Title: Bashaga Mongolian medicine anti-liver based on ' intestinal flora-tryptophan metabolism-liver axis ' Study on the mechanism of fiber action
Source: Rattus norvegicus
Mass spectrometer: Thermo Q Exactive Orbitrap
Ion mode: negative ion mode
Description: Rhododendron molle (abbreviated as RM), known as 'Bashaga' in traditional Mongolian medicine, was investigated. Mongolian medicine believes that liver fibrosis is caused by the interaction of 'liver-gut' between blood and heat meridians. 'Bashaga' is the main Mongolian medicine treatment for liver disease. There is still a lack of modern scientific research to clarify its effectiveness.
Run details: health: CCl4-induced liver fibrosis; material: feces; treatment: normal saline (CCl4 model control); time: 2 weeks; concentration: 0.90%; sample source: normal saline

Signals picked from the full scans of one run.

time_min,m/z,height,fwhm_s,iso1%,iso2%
2.82,201.0223,6.9e4,17,-,-
2.82,159.0655,6.4e4,24,-,-
2.82,310.9373,5.9e4,13,-,-
2.82,228.0875,5.5e4,28,-,-
2.86,267.0912,3.2e5,9,-,-
2.86,263.0597,2.6e5,19,-,-
2.86,303.1564,2.4e5,11,-,-
2.86,124.0393,2.3e5,13,-,-
2.86,219.1235,2.2e5,15,-,-
2.86,229.1556,2.0e5,13,-,-
2.86,285.0554,1.9e5,6,-,-
2.86,321.0651,1.8e5,13,-,-
2.86,293.0705,1.5e5,13,-,-
2.86,228.0334,1.3e5,9,-,-
2.86,261.0077,9.9e4,11,-,-
2.86,259.0284,8.9e4,13,-,-
2.86,319.1402,8.7e4,15,-,-
2.86,285.1459,8.3e4,13,-,-
2.86,247.1186,7.9e4,15,-,-
2.86,319.0497,7.7e4,11,-,-
2.86,229.0716,7.4e4,30,-,-
2.86,246.0443,6.9e4,9,-,-
2.86,293.1511,6.5e4,13,-,-
2.86,159.0299,6.4e4,28,-,-
2.86,236.0561,5.8e4,24,-,-
2.86,349.1871,3.7e4,17,-,-
2.86,118.9316,3.7e4,19,-,-
2.89,216.0874,1.9e5,28,-,-
2.89,254.0671,1.8e5,11,-,-
2.89,365.1366,1.1e5,9,-,-
2.89,297.0661,1.1e5,11,-,-
2.89,181.0712,1.0e5,21,-,-
2.89,310.0934,8.9e4,17,-,-
2.89,215.0493,8.3e4,13,-,-
2.89,342.1308,8.2e4,15,-,-
2.89,179.0343,6.4e4,11,-,-
2.89,335.1262,5.7e4,17,-,-
2.89,311.1253,5.3e4,43,-,-
2.89,210.0768,4.9e4,28,-,-
2.89,342.1670,4.9e4,22,-,-
2.89,218.1110,4.6e4,11,-,-
2.89,290.0709,3.7e4,13,-,-
2.89,287.0599,3.6e4,17,-,-
2.93,115.0390,3.6e5,11,-,-
2.93,276.0992,2.6e5,11,-,-
2.93,273.0440,2.0e5,11,-,-
2.93,187.0606,1.9e5,19,-,-
2.93,303.0626,1.7e5,9,-,-
2.93,232.1091,1.7e5,7,-,-
2.93,356.0473,1.4e5,17,-,-
2.93,323.1615,1.4e5,13,-,-
2.93,383.0924,1.3e5,13,-,-
2.93,283.0939,1.3e5,11,-,-
2.93,293.0785,1.1e5,13,-,-
2.93,308.1353,1.0e5,9,-,-
2.93,366.1312,6.9e4,9,-,-
2.93,154.0613,5.4e4,36,-,-
2.93,241.8990,5.3e4,15,-,-
2.93,361.1620,5.0e4,19,-,-
2.93,223.1086,4.7e4,11,-,-
2.93,113.9251,4.7e4,32,-,-
2.93,209.0663,4.3e4,13,-,-
2.93,232.0907,3.3e4,13,-,-
2.96,278.0671,3.5e5,11,-,-
2.96,539.2880,3.4e5,6,-,-
2.96,286.0030,3.1e5,11,-,-
2.96,241.0717,2.5e5,17,-,-
2.96,175.0969,2.0e5,11,-,-
2.96,203.0921,1.9e5,11,-,-
2.96,243.8993,1.7e5,21,-,-
2.96,230.9967,1.6e5,11,-,-
2.96,267.0989,1.2e5,9,-,-
2.96,275.0600,1.0e5,11,-,-
2.96,225.0767,9.1e4,9,-,-
2.96,352.1044,9.0e4,11,-,-
2.96,224.8268,6.2e4,13,-,-
2.96,601.1235,6.0e4,9,-,-
2.96,222.8298,5.2e4,15,-,-
2.96,374.1253,4.1e4,17,-,-
2.96,284.0841,4.1e4,9,-,-
2.96,117.9180,3.9e4,13,-,-
2.96,195.9054,3.5e4,17,-,-
2.96,141.8672,3.4e4,11,-,-
3.00,264.0878,3.5e5,8,-,-
3.00,347.1183,2.8e5,11,-,-
3.00,472.2768,1.4e5,8,-,-
3.00,348.1229,1.1e5,8,-,-
3.00,332.0781,1.1e5,13,-,-
3.00,232.1188,8.8e4,13,-,-
3.00,350.0887,8.2e4,13,-,-
3.00,255.0513,7.2e4,11,-,-
3.00,471.1339,6.4e4,13,-,-
3.00,391.1073,5.2e4,11,-,-
3.00,377.1022,4.9e4,15,-,-
3.00,190.0503,4.8e4,19,-,-
3.00,275.1049,4.2e4,8,-,-
3.00,123.0441,3.6e4,11,-,-
3.04,245.1393,3.8e5,25,15,-
3.04,277.1229,3.0e5,13,-,-
3.04,257.1030,2.9e5,11,-,-
3.04,301.1294,2.9e5,15,22,-
3.04,255.0876,2.2e5,23,-,-
3.04,243.1712,1.7e5,8,-,-
3.04,536.2074,1.7e5,11,-,-
3.04,277.0753,1.6e5,13,-,-
3.04,485.1124,1.5e5,13,-,-
3.04,257.0678,1.5e5,8,-,-
3.04,297.0982,1.5e5,6,-,-
3.04,409.2812,1.4e5,8,-,-
3.04,309.1378,1.2e5,11,-,-
3.04,513.1072,1.2e5,11,-,-
3.04,189.1126,1.1e5,11,-,-
3.04,227.0559,8.7e4,30,-,-
3.04,194.0453,7.8e4,30,-,-
3.04,190.0139,6.0e4,19,-,-
3.04,256.0700,5.3e4,11,-,-
3.04,463.1647,5.1e4,13,-,-
3.04,345.1560,4.4e4,28,-,-
3.07,324.9452,3.9e5,9,-,-
3.07,176.0345,3.9e5,11,-,-
3.07,441.1225,3.8e5,11,-,-
3.07,287.9607,3.8e5,8,-,-
3.07,303.9765,3.5e5,6,-,-
3.07,321.1014,3.4e5,17,-,-
3.07,333.1015,2.8e5,21,-,-
3.07,425.1033,2.8e5,8,-,-
3.07,274.0334,2.5e5,9,-,-
3.07,537.9640,2.4e5,9,-,-
3.07,348.9526,2.4e5,6,-,-
3.07,539.1712,2.4e5,9,-,-
3.07,322.9607,2.3e5,6,-,-
3.07,242.0223,2.3e5,6,-,-
3.07,461.1850,2.2e5,11,-,-
3.07,295.0856,2.2e5,15,-,-
3.07,194.9053,2.0e5,8,-,-
3.07,483.0969,1.9e5,13,-,-
3.07,289.9985,1.9e5,9,-,-
3.07,295.1185,1.8e5,11,-,-
3.07,349.0962,1.8e5,19,-,-
3.07,353.1269,1.8e5,13,-,-
3.07,259.0722,1.7e5,8,-,-
3.07,279.0907,1.7e5,13,-,-
3.07,346.9740,1.6e5,9,-,-
3.07,132.0443,1.5e5,9,-,-
3.07,539.9607,1.5e5,6,-,-
3.07,308.0781,1.4e5,11,-,-
3.07,371.2183,1.4e5,9,-,-
3.07,459.1695,1.3e5,15,-,-
3.07,453.0864,1.3e5,15,-,-
3.07,339.1114,1.3e5,8,-,-
3.07,291.0910,1.3e5,11,-,-
3.07,557.1409,1.1e5,11,-,-
3.07,315.0910,1.1e5,45,-,-
3.07,457.1173,1.1e5,11,-,-
3.07,331.0857,1.1e5,17,-,-
3.07,164.0344,1.1e5,8,-,-
3.07,148.0395,1.0e5,8,-,-
3.07,211.0606,1.0e5,19,-,-
3.07,335.0805,9.2e4,6,-,-
3.07,337.0395,7.5e4,19,-,-
3.07,439.1068,6.0e4,13,-,-
3.07,243.0875,5.3e4,19,-,-
3.07,288.0996,5.3e4,11,-,-
3.07,300.1931,4.6e4,11,-,-
3.07,241.1194,3.7e4,23,-,-
3.07,238.0179,3.4e4,9,-,-
3.11,201.0763,2.2e5,13,-,-
3.11,271.0826,1.4e5,11,-,-
3.11,287.1251,8.3e4,13,-,-
3.11,326.9424,6.8e4,9,-,-
3.14,365.1274,1.8e5,11,-,-
3.18,269.1032,2.9e5,8,-,-
3.18,633.2937,2.2e5,6,-,-
3.18,295.1300,2.1e5,13,-,-
3.18,515.1231,1.5e5,15,-,-
3.18,435.2059,1.4e5,17,-,-
3.18,197.1177,1.3e5,19,-,-
3.18,233.1392,1.1e5,13,-,-
3.18,321.1465,8.3e4,15,-,-
3.21,280.1191,3.8e5,6,-,-
3.21,343.0859,3.3e5,13,-,-
3.21,467.1021,3.3e5,8,-,-
3.21,323.0807,2.9e5,15,-,-
3.21,133.0648,2.8e5,8,-,-
3.21,305.1607,2.4e5,8,-,-
3.21,361.1412,2.4e5,8,-,-
3.21,363.1103,2.1e5,15,-,-
3.21,211.0243,2.1e5,8,-,-
3.21,327.1450,1.5e5,13,-,-
3.21,323.1170,1.5e5,23,-,-
3.21,553.3232,9.8e4,8,-,-
3.21,210.0404,8.0e4,26,-,-
3.21,403.1794,7.7e4,13,-,-
3.21,191.9457,7.6e4,40,-,-
3.21,475.2562,7.2e4,8,-,-
3.21,294.0985,6.4e4,13,-,-
3.21,225.0402,6.2e4,11,-,-
3.21,535.1460,5.1e4,21,-,-
3.21,367.8904,2.7e4,17,-,-
3.25,295.1217,3.7e5,10,-,-
3.25,345.1011,3.5e5,21,-,-
3.25,635.2726,3.2e5,8,-,-
3.25,253.1081,3.1e5,10,-,-
3.25,137.0234,3.1e5,8,-,-
3.25,677.3028,2.8e5,8,-,-
3.25,247.1550,2.2e5,13,-,-
3.25,329.0699,2.0e5,15,-,-
3.25,445.1906,2.0e5,15,-,-
3.25,297.1342,1.9e5,13,-,-
3.25,377.2183,1.9e5,23,-,-
3.25,291.1816,1.8e5,8,-,-
3.25,135.8937,1.7e5,13,-,-
3.25,381.1163,1.6e5,11,-,-
3.25,135.0441,1.6e5,8,-,-
3.25,262.0713,1.6e5,17,-,-
3.25,215.1285,1.5e5,23,-,-
3.25,461.1487,1.3e5,10,-,-
3.25,427.2337,1.3e5,11,-,-
3.25,470.2613,1.2e5,17,-,-
3.25,464.2767,1.2e5,10,-,-
3.25,319.1306,1.1e5,15,-,-
3.25,247.0645,1.0e5,21,-,-
3.25,303.6066,1.0e5,13,-,-
3.25,248.0724,1.0e5,17,-,-
3.25,213.0764,9.8e4,11,-,-
3.25,367.1767,9.3e4,17,-,-
3.25,320.0805,8.9e4,17,-,-
3.25,245.1029,6.6e4,30,-,-
3.25,463.1644,6.5e4,8,-,-
3.28,261.1343,3.8e5,13,-,-
3.28,423.0756,3.6e5,10,-,-
3.28,509.1602,3.5e5,13,-,-
3.28,600.3900,3.3e5,6,-,-
3.28,155.8647,3.1e5,13,-,-
3.28,665.2828,3.1e5,13,48,-
3.28,307.1223,3.1e5,15,-,-
3.28,473.3237,2.3e5,8,-,-
3.28,239.0922,2.0e5,13,-,-
3.28,331.1765,1.9e5,25,-,-
3.28,482.2874,1.8e5,13,-,-
3.28,283.0858,1.8e5,13,-,-
3.28,255.1238,1.7e5,32,-,-
3.28,591.2831,1.7e5,8,-,-
3.28,362.1454,1.6e5,8,-,-
3.28,224.0562,1.4e5,8,-,-
3.28,299.1137,1.1e5,17,-,-
3.28,218.1112,1.1e5,15,-,-
3.28,466.1978,1.1e5,8,-,-
3.28,196.0609,1.0e5,8,-,-
3.28,313.1295,8.9e4,23,-,-
3.28,196.0068,8.3e4,19,-,-
3.28,505.2659,7.4e4,17,-,-
3.28,234.0566,7.0e4,17,-,-
3.28,213.1128,6.0e4,10,-,-
3.32,253.0715,3.4e5,13,-,-
3.32,289.9761,2.0e5,8,-,-
3.32,254.1034,1.9e5,17,-,-
3.32,151.0390,1.7e5,23,-,-
3.32,333.1921,1.5e5,19,-,-
3.32,175.0968,1.1e5,15,-,-
3.35,435.1668,3.0e5,11,-,-
3.35,214.8796,1.9e5,11,-,-
3.35,498.2566,1.1e5,9,-,-
3.39,281.1395,3.7e5,30,20,-
3.39,391.1403,3.6e5,13,-,-
3.39,237.0803,3.1e5,21,-,-
3.39,363.2391,2.9e5,15,-,-
3.39,276.0855,2.5e5,15,-,-
3.39,313.1660,2.5e5,34,-,-
3.39,423.2964,2.5e5,17,-,-
3.39,289.0755,2.5e5,13,-,-
3.39,456.2825,2.4e5,11,-,-
3.39,529.3384,2.3e5,21,-,-
3.39,908.5167,2.3e5,8,72,-
3.39,393.2866,2.2e5,11,-,-
3.39,399.0840,2.0e5,11,-,-
3.39,319.2127,1.9e5,21,-,-
3.39,301.0721,1.9e5,13,-,-
3.39,349.1328,1.7e5,17,-,-
3.39,315.1448,1.1e5,30,-,-
3.39,277.0934,9.8e4,11,-,-
3.39,425.2190,8.3e4,25,-,-
3.39,154.0612,7.3e4,15,-,-
3.42,239.0559,3.7e5,11,-,-
3.42,263.0961,3.3e5,11,-,-
3.42,419.2110,3.3e5,11,-,-
3.42,471.2432,3.1e5,11,-,-
3.42,341.1029,3.0e5,9,-,-
3.42,375.1089,2.7e5,15,-,-
3.42,485.2217,2.6e5,13,-,-
3.42,429.1588,2.3e5,17,-,-
3.42,497.3120,2.1e5,19,-,-
3.42,405.2496,2.1e5,30,-,-
3.42,211.0971,2.0e5,9,-,-
3.42,431.1741,2.0e5,32,-,-
3.42,403.1408,1.9e5,24,-,-
3.42,327.0887,1.9e5,11,-,-
3.42,407.2655,1.8e5,9,-,-
3.42,530.2544,1.8e5,13,-,-
3.42,353.1274,1.8e5,11,-,-
3.42,375.2028,1.7e5,15,-,-
3.42,448.2818,1.7e5,9,-,-
3.42,293.1063,1.4e5,21,-,-
3.42,573.2735,1.3e5,13,-,-
3.42,373.0949,1.1e5,23,-,-
3.42,435.2601,1.1e5,25,-,-
3.42,445.1536,1.0e5,45,-,-
3.42,415.1034,9.3e4,13,-,-
3.42,267.0907,9.3e4,13,-,-
3.42,227.0923,9.1e4,11,-,-
3.42,295.6094,9.0e4,17,-,-
3.42,417.2133,8.7e4,17,-,-
3.42,345.1921,8.4e4,28,-,-
3.42,225.0765,7.2e4,30,-,-
3.42,214.1080,6.4e4,11,-,-
3.46,231.1235,3.5e5,21,-,-
3.46,317.1063,3.4e5,11,-,-
3.46,494.2891,3.1e5,9,41,-
3.46,450.2979,3.1e5,6,-,-
3.46,527.3229,2.8e5,24,-,-
3.46,383.2078,2.8e5,26,-,-
3.46,249.0802,2.4e5,17,-,-
3.46,357.1921,2.2e5,30,-,-
3.46,456.2522,2.1e5,11,-,-
3.46,537.3278,1.4e5,9,-,-
3.46,171.1019,1.4e5,9,-,-
3.46,452.2506,1.2e5,30,-,-
3.46,433.2443,1.2e5,26,-,-
3.46,335.1170,1.2e5,19,-,-
3.46,301.1116,1.2e5,21,-,-
3.46,535.3119,1.2e5,32,-,-
3.46,443.1743,1.2e5,23,-,-
3.46,329.1606,1.2e5,21,-,-
3.46,447.1692,1.2e5,30,-,-
3.46,217.1442,1.1e5,15,-,-
3.46,227.0669,1.0e5,15,-,-
3.46,473.1853,1.0e5,21,-,-
3.46,401.1636,9.9e4,26,-,-
3.46,465.1800,9.5e4,11,-,-
3.46,388.1531,8.9e4,15,-,-
3.46,404.2373,8.6e4,15,-,-
3.46,341.1601,7.3e4,24,-,-
3.46,303.1814,7.0e4,30,-,-
3.49,210.0226,3.1e5,6,-,-
3.49,299.0958,2.7e5,11,-,-
3.49,229.1079,2.5e5,21,-,-
3.49,454.2665,2.3e5,17,-,-
3.49,283.1188,2.3e5,28,-,-
3.49,163.0391,1.8e5,13,-,-
3.49,311.1501,1.7e5,30,-,-
3.49,188.0346,1.7e5,15,-,-
3.49,273.1346,1.7e5,17,-,-
3.49,449.1850,1.6e5,39,-,-
3.49,479.1949,1.4e5,13,-,-
3.49,667.2867,1.3e5,13,-,-
3.49,613.1921,1.2e5,15,-,-
3.49,421.2809,1.2e5,17,-,-
3.49,228.0746,1.1e5,28,-,-
3.49,223.0608,9.7e4,11,-,-
3.53,265.0754,3.0e5,15,-,-
3.53,185.0813,1.4e5,13,-,-
3.57,429.0281,3.9e5,11,-,-
3.57,127.0753,3.1e5,13,-,-
3.57,361.0936,2.8e5,21,-,-
3.57,135.0440,2.8e5,11,-,-
3.57,571.2542,2.4e5,17,-,-
3.57,571.2188,2.3e5,9,-,-
3.57,414.0806,1.9e5,9,-,-
3.57,261.1130,1.8e5,19,-,-
3.57,433.1900,1.7e5,34,-,-
3.57,557.2781,1.3e5,24,-,-
3.57,337.1327,1.2e5,13,-,-
3.57,419.1844,1.2e5,21,-,-
3.57,425.1847,1.1e5,41,-,-
3.57,197.0813,1.1e5,32,-,-
3.57,111.0187,1.1e5,30,-,-
3.57,541.3383,9.8e4,28,-,-
3.57,419.2653,9.8e4,30,-,-
3.57,399.2026,9.6e4,39,-,-
3.57,408.1773,8.9e4,28,-,-
3.57,438.1401,7.8e4,13,-,-
3.60,415.1796,3.5e5,30,-,-
3.60,315.1815,3.0e5,36,-,-
3.60,379.2967,2.9e5,9,-,-
3.60,279.0910,2.9e5,11,-,-
3.60,551.3228,2.8e5,9,-,-
3.60,285.1344,2.7e5,47,-,-
3.60,385.2235,2.6e5,30,-,-
3.60,297.1707,2.4e5,32,-,-
3.60,489.2707,2.4e5,19,-,-
3.60,167.0340,2.2e5,6,-,-
3.60,269.1759,2.2e5,30,-,-
3.60,489.0496,2.1e5,6,-,-
3.60,387.1488,1.9e5,28,-,-
3.60,470.2296,1.9e5,11,-,-
3.60,437.2541,1.9e5,26,-,-
3.60,525.3071,1.8e5,28,-,-
3.60,574.3048,1.7e5,19,-,-
3.60,355.1764,1.6e5,37,-,-
3.60,633.2441,1.6e5,11,-,-
